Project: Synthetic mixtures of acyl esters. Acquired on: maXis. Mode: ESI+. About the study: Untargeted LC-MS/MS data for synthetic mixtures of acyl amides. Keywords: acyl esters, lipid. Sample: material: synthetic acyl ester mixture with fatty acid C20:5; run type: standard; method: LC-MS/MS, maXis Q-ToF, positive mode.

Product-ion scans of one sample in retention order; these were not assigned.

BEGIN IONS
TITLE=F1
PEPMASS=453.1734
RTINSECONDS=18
269.136 999
373.200 467
195.064 282
337.168 277
205.083 253
377.156 248
372.187 223
374.202 211
335.110 187
263.089 177
END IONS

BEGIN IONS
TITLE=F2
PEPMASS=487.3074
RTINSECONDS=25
355.263 999
356.266 303
373.274 107
245.156 79
145.102 75
269.137 70
319.242 56
227.179 55
159.116 46
147.117 46
END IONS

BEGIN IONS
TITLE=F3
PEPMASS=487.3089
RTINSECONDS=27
355.263 999
356.265 331
373.275 130
245.153 67
213.166 65
147.116 46
374.275 43
247.171 43
199.148 42
337.251 40
END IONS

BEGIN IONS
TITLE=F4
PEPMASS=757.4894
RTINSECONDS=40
355.262 999
389.193 734
349.201 626
331.189 490
313.178 365
373.273 324
371.185 240
333.127 240
356.268 227
373.198 187
END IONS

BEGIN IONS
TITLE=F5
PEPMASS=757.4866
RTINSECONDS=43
355.262 999
389.194 813
349.202 642
331.190 613
313.179 530
371.181 373
356.264 370
373.273 367
295.167 260
373.197 251
END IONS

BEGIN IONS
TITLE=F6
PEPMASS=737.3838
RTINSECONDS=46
371.182 999
373.196 794
389.193 683
355.264 390
372.186 239
387.171 230
390.194 213
331.191 204
313.178 187
333.127 180
END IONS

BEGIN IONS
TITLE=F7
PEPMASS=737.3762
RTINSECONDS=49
371.184 999
373.199 864
389.192 689
355.263 382
390.194 273
372.188 247
313.179 240
331.191 210
333.121 182
205.084 157
END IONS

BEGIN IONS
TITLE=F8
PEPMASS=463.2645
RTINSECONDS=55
463.264 999
389.190 269
417.223 208
461.247 131
387.175 115
390.201 92
445.258 81
155.084 79
207.098 76
255.083 75
END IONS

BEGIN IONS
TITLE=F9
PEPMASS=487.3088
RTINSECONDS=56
355.263 999
356.266 294
373.275 102
245.153 76
213.163 73
227.179 50
159.115 49
END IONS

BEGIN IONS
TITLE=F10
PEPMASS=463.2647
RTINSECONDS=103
417.226 999
389.194 304
418.227 187
463.266 184
359.218 120
233.113 102
149.094 91
390.198 90
461.245 78
147.081 74
END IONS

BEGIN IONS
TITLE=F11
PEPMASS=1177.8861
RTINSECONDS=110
357.279 999
358.282 250
375.289 102
END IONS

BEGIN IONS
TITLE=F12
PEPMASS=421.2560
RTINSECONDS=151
341.093 999
342.097 275
167.084 101
247.052 78
265.064 60
153.068 60
161.094 59
166.076 45
163.076 45
171.117 44
END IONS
